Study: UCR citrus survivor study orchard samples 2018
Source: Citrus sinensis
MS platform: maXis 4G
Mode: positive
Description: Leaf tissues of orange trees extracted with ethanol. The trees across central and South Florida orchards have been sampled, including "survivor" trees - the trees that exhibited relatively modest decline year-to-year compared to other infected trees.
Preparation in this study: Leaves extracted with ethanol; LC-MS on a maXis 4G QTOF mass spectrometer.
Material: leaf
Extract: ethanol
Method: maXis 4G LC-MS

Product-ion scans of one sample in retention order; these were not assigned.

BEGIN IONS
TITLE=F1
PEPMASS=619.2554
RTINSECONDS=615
619.2560 100
617.4669 18
500.2215 16
499.2084 14
529.2194 12
530.2316 11
527.2062 10
564.2765 8
473.2314 8
225.1431 8
556.2010 7
573.2220 7
501.2420 7
415.1959 6
488.2088 6
555.1981 6
574.2418 6
573.2722 6
224.1289 6
462.2035 6
459.1754 5
501.2024 5
540.0024 5
211.1228 5
442.1859 5
447.2065 5
547.2827 5
517.2282 5
END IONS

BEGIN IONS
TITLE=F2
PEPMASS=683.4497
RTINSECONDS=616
683.4502 100
349.2008 18
350.2028 6
405.2270 5
681.4341 3
406.2300 2
229.0864 2
335.2553 1
351.2072 1
325.1621 1
235.1329 1
209.0730 1
507.3316 1
327.1407 1
314.2747 1
END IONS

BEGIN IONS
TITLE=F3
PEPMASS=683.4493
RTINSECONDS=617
683.4485 100
349.1998 24
405.2259 10
350.2027 5
406.2284 3
681.4274 3
335.2626 2
555.3648 2
291.1535 2
507.3300 2
613.2496 1
336.2580 1
351.2012 1
681.2957 1
641.2280 1
137.0568 1
END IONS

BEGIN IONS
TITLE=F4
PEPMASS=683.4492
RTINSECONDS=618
683.4484 100
349.1966 29
405.2267 13
681.4384 7
335.2572 4
350.2093 3
181.0835 3
635.3034 3
406.2292 2
351.2111 2
555.3716 2
575.2645 2
221.1154 2
681.3135 2
636.2733 2
569.3740 2
407.2249 2
431.1895 2
333.2137 2
373.2448 2
309.1265 2
337.2656 2
556.3806 1
592.2490 1
637.2721 1
336.2596 1
318.2138 1
288.1591 1
END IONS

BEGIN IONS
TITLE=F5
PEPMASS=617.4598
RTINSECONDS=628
617.4609 100
615.2666 9
241.1316 7
615.4128 5
249.1489 5
615.4709 5
614.2535 5
87.0468 5
295.1177 5
446.1895 5
123.1111 4
171.1151 4
602.5437 4
521.1697 4
339.2931 4
185.1051 4
483.3168 4
540.0080 4
167.0669 4
259.2129 4
387.1656 4
536.2194 4
296.1504 4
315.1335 4
108.0894 4
234.0997 4
294.1036 4
311.1757 4
END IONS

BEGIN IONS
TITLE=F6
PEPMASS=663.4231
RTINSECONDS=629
663.4228 100
661.4860 30
371.2206 23
660.2873 18
315.1939 17
81.0712 12
438.1919 12
372.2184 10
643.4272 9
661.3469 9
218.0780 8
229.0883 8
534.4873 8
179.0807 7
235.1218 7
205.1019 7
345.2618 7
332.1599 7
162.1339 7
282.1448 7
335.2654 7
586.4306 7
325.1310 7
164.0691 6
176.1188 6
335.2360 6
463.1583 6
191.0667 6
END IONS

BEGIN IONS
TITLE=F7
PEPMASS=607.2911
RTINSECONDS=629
607.2953 100
563.3040 66
349.1436 23
564.3100 16
448.2235 14
419.2232 13
419.1800 12
533.2552 11
535.2706 10
605.2686 10
534.2571 9
135.1161 8
435.2503 8
536.2727 7
561.2457 7
433.2304 7
433.1999 6
436.2605 6
117.0957 6
434.2411 6
445.2085 6
447.2123 6
447.2486 6
301.0792 6
353.2862 6
462.2322 6
489.2614 6
404.1971 6
END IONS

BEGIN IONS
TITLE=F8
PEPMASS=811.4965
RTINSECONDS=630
811.4969 100
519.2968 21
808.5323 10
184.0729 9
807.5214 8
315.1945 8
809.5317 5
533.2753 4
534.2817 4
520.2908 4
121.0994 3
349.2392 3
335.2522 3
551.2944 2
117.0712 2
109.1035 2
103.0401 2
271.0099 2
161.1390 2
699.9867 2
630.3580 2
171.1470 1
201.1755 1
341.2221 1
291.1981 1
613.2597 1
355.1248 1
159.0898 1
END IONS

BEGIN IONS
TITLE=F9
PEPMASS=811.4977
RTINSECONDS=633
811.4971 100
519.2901 14
533.2775 9
184.0734 6
520.2907 4
808.5414 4
243.0850 3
809.5427 3
497.3027 2
809.4308 2
315.1936 2
807.5197 2
316.1964 1
534.2750 1
756.7372 1
85.0311 1
225.1799 1
658.2739 1
149.0542 1
469.1904 1
123.0452 1
97.0292 1
551.5252 1
657.2697 1
347.2635 1
782.1426 1
186.1387 1
267.1149 1
END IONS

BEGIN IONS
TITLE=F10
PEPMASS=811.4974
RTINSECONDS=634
811.4979 100
184.0730 14
808.5375 12
807.5175 7
519.2979 6
533.2639 6
520.2986 6
808.5935 5
631.4322 3
350.2409 3
669.4237 3
315.1878 2
535.2817 2
145.0693 2
180.9805 2
675.4010 2
809.5325 2
151.0688 2
103.0403 2
350.7102 2
552.2375 2
327.2267 2
184.8881 2
335.2480 2
395.2143 2
239.0921 2
490.3598 2
719.2100 2
END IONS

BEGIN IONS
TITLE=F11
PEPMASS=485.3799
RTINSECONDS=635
485.3764 100
259.0967 16
467.3684 15
483.3762 15
91.0544 14
239.1177 14
109.1025 11
229.1438 10
253.1945 10
183.1055 9
330.0046 8
482.2241 8
313.2751 8
365.2471 8
218.1051 8
236.1376 8
406.3651 8
420.7146 8
251.1317 7
305.1237 7
356.1508 7
173.0214 7
177.0847 7
265.1071 7
170.9899 6
296.1463 6
309.1298 6
222.0778 6
END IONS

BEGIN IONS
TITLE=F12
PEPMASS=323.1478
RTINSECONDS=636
323.1472 100
95.0875 11
282.0827 11
241.0472 8
239.0694 8
172.0522 8
281.0671 8
91.0393 7
231.0644 7
98.9733 7
221.0987 7
318.6643 6
227.0326 6
125.0587 6
129.0675 6
215.8899 6
249.2115 6
203.0334 5
219.0245 5
169.1030 5
170.0562 5
285.2919 5
253.0849 5
165.0645 5
261.1031 5
113.0695 5
131.0919 5
219.1355 5
END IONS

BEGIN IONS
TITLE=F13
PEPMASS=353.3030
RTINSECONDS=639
353.3022 100
331.3029 15
313.2948 12
332.3053 11
125.0254 10
206.9983 9
149.1003 8
207.0980 8
294.1396 8
204.0642 7
163.1486 7
273.0551 7
259.0898 7
193.0879 7
295.1100 6
350.3096 6
113.9369 6
276.1684 6
138.0620 5
99.0633 5
327.1266 5
218.8508 5
241.1161 5
131.0909 5
135.1144 5
265.1426 5
316.8372 5
195.2122 4
END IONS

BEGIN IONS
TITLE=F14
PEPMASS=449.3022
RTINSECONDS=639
183.0436 100
155.0099 44
411.1019 16
98.9841 15
389.3428 12
193.1243 9
245.0306 8
375.2691 8
98.9555 8
203.0398 8
99.1167 8
203.1047 8
412.1051 8
447.2368 8
109.1041 8
298.0948 8
405.3179 7
175.1116 7
335.1884 7
185.0265 7
193.0832 7
309.1212 7
349.1452 7
207.1409 7
121.0643 6
381.3289 6
255.1479 6
266.1022 6
END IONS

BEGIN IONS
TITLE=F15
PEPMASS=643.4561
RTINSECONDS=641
575.2659 100
474.2074 31
547.2661 29
447.2188 28
475.2097 28
433.2032 27
419.2213 21
446.2063 18
431.1840 18
459.2177 17
445.2018 16
621.3040 15
461.1990 15
519.2372 15
417.2084 13
417.1693 12
432.1962 12
391.1918 10
459.1851 10
626.4567 10
473.2024 10
487.2186 9
404.1934 9
460.2217 9
291.1926 9
501.2315 9
625.4396 8
549.2894 8
END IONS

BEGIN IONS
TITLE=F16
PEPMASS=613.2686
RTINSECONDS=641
613.2711 100
553.2425 49
526.2624 44
527.2581 18
498.2633 17
425.1999 15
554.2487 12
499.2723 12
369.2060 11
470.2640 9
610.4604 9
353.3034 9
525.2494 9
379.1943 8
426.1876 8
426.2113 8
451.2017 8
535.2302 8
452.2202 7
481.2047 7
235.1193 7
397.1996 6
354.1826 6
462.2029 6
149.1317 6
507.2553 5
463.2029 5
455.2465 5
END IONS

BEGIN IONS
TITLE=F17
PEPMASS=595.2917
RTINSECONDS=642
593.2765 100
578.2874 99
595.2839 59
435.2156 51
463.2113 32
449.2269 24
577.2759 22
477.2256 20
447.2176 19
579.2810 19
335.2650 18
505.2641 18
323.2551 17
337.2812 17
173.1299 16
407.2319 16
533.2663 16
460.2210 16
561.2806 15
257.0920 15
183.1194 14
341.2822 13
431.1891 13
135.1188 13
534.2529 13
287.0508 12
592.4106 12
473.2307 12
END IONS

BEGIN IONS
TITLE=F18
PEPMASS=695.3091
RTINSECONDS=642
695.3068 100
608.2936 51
649.2903 37
507.2418 33
607.3002 31
609.2977 25
651.3018 24
589.2393 23
650.3011 20
635.2838 19
575.2573 18
439.2721 16
562.2644 16
443.1510 15
677.2853 15
535.2726 14
488.2316 14
410.1148 13
551.2458 13
507.2876 13
319.1791 13
476.2223 12
571.2047 12
464.2274 12
489.2276 12
501.1996 12
505.2096 12
571.4760 12
END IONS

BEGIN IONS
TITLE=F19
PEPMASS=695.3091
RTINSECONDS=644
649.3008 100
650.3050 60
575.2723 58
695.3079 37
577.2690 21
507.2394 18
692.5161 18
475.2097 14
517.2177 14
460.2321 13
322.3677 13
693.3274 12
621.4044 12
147.1206 12
406.2116 12
397.0917 11
561.2410 11
342.3271 11
549.2449 11
401.1711 10
439.2415 10
502.2275 10
253.0902 10
428.1797 10
609.2869 10
314.1474 10
547.2004 10
693.5300 10
END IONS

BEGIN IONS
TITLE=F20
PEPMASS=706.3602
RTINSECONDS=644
647.3456 100
706.3595 95
648.3503 55
546.2823 42
577.5096 23
503.2698 19
704.3185 16
619.3435 15
532.2643 15
703.3209 14
531.2662 13
576.5052 10
547.2845 9
433.2430 9
97.0994 9
245.0074 9
646.0764 8
577.3020 8
460.2132 8
268.9486 8
647.2565 8
703.4645 8
475.0966 8
632.3187 8
562.2892 7
704.5361 7
476.2404 7
382.0584 6
END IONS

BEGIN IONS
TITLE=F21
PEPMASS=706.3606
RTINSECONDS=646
706.3635 100
647.3453 46
648.3580 31
703.3002 20
576.5210 18
577.5245 13
633.3275 12
562.2825 10
632.3185 10
704.3427 10
546.2819 10
703.3425 10
531.2693 9
704.3958 9
547.2901 8
534.2440 8
648.2719 7
139.1446 7
475.2281 7
146.0143 7
250.2601 7
505.1825 6
703.3859 6
199.1645 6
504.2697 6
694.6960 6
142.0201 6
543.3858 6
END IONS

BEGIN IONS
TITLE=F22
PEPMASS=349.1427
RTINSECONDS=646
157.0864 100
232.1856 87
187.1024 85
123.0428 77
158.9996 77
141.1239 75
83.0899 73
292.1713 71
82.0755 69
235.1256 65
223.2406 63
275.2010 62
346.9715 62
188.0307 54
231.0139 54
285.0425 52
179.1307 50
347.3282 46
188.9958 44
193.0849 42
101.0605 27
END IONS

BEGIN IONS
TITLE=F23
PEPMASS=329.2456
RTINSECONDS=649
329.2479 100
327.1615 98
271.0973 42
239.0714 31
285.1097 22
297.1137 18
255.0658 16
240.0736 15
211.0739 9
253.0895 9
213.0551 8
241.0473 8
272.1013 7
281.1167 7
203.0375 7
165.0692 7
187.0373 7
286.1148 6
271.0668 6
299.1328 6
167.0872 6
183.0688 5
256.0746 5
259.0946 5
198.0626 5
225.0930 5
157.0736 4
229.0547 4
END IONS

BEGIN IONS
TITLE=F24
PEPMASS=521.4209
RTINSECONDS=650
521.4260 100
109.1067 16
167.1398 15
81.0690 14
242.1838 13
125.0975 13
313.1453 12
415.4032 12
338.1292 11
121.1033 11
123.1172 11
183.0424 11
92.0543 11
186.1547 11
469.4165 10
210.1548 10
241.1083 10
335.1786 10
183.0685 10
185.1533 10
85.0653 9
114.1003 9
107.0819 9
147.1129 9
340.1911 9
113.0591 9
131.0718 9
83.0856 9
END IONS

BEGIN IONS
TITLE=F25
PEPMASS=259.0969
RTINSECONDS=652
259.0967 100
229.0498 39
227.0720 13
243.0663 8
201.0534 7
244.0703 6
189.0549 4
213.0563 4
217.0496 4
205.0495 4
203.0342 3
229.0897 3
230.0563 3
226.0646 2
231.1017 2
217.0880 2
174.0324 2
228.0786 2
199.0771 2
END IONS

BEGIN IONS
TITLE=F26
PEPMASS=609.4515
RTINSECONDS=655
609.4555 100
607.2902 65
349.1410 18
341.2419 13
119.0874 11
447.2235 11
563.2977 11
181.1043 10
109.1001 10
159.1147 10
175.1531 8
171.1157 8
183.1145 7
486.3405 7
135.1151 7
121.1024 7
535.2794 7
519.2766 6
335.2600 6
133.1008 6
174.1339 6
460.2267 6
81.0689 6
157.1056 6
219.1766 6
235.1516 5
475.2206 5
592.4574 5
END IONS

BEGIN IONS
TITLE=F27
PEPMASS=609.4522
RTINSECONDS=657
609.4462 100
607.2883 39
265.1973 10
349.1371 8
336.2597 8
607.4383 8
447.2267 7
563.3076 7
350.1490 7
349.1142 7
448.2243 7
431.2255 6
606.3896 6
391.2970 6
303.1012 6
93.0709 6
301.0806 6
121.1039 6
405.2054 5
433.2499 5
606.6986 5
335.2583 5
506.2495 5
390.1871 5
535.2693 5
367.2290 5
461.2301 4
591.4424 4
END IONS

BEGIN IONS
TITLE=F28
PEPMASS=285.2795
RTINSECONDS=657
285.2756 100
97.0649 15
181.1577 14
261.8932 13
238.8640 11
244.1507 11
202.8337 10
83.0092 10
111.0769 10
149.1042 9
215.8868 9
247.2410 9
143.1067 9
152.0701 9
273.1530 9
215.2004 8
120.9715 8
216.9216 8
103.0752 7
279.9077 7
121.1023 7
238.9664 7
173.1525 7
230.8658 7
139.0731 7
217.8881 6
229.0915 6
253.9102 6
END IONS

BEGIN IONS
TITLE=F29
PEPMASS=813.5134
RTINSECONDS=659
813.5091 100
184.0733 57
811.5538 10
185.0741 9
317.2061 9
535.2789 9
519.2792 8
263.2415 7
573.4868 6
577.4183 6
810.4206 6
483.3773 5
116.0473 5
288.1555 5
571.6685 5
161.1262 4
295.1481 4
226.0729 4
263.0362 4
289.1345 4
809.5252 4
337.2723 4
401.1808 4
253.1065 4
423.1594 4
137.1367 4
223.0892 4
365.1993 4
END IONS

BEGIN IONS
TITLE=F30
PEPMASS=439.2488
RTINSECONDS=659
439.2494 100
123.0405 3
149.0931 3
177.1316 2
137.0548 2
163.1114 2
233.2319 1
333.1684 1
120.0891 1
238.2350 1
288.2421 1
422.2311 1
158.0391 1
251.1266 1
316.0230 1
319.1585 1
223.0907 1
245.0815 1
309.1284 1
437.6940 1
81.0711 1
419.3460 1
266.3001 1
304.9117 1
105.0708 1
110.1203 1
121.0641 1
135.1197 1
END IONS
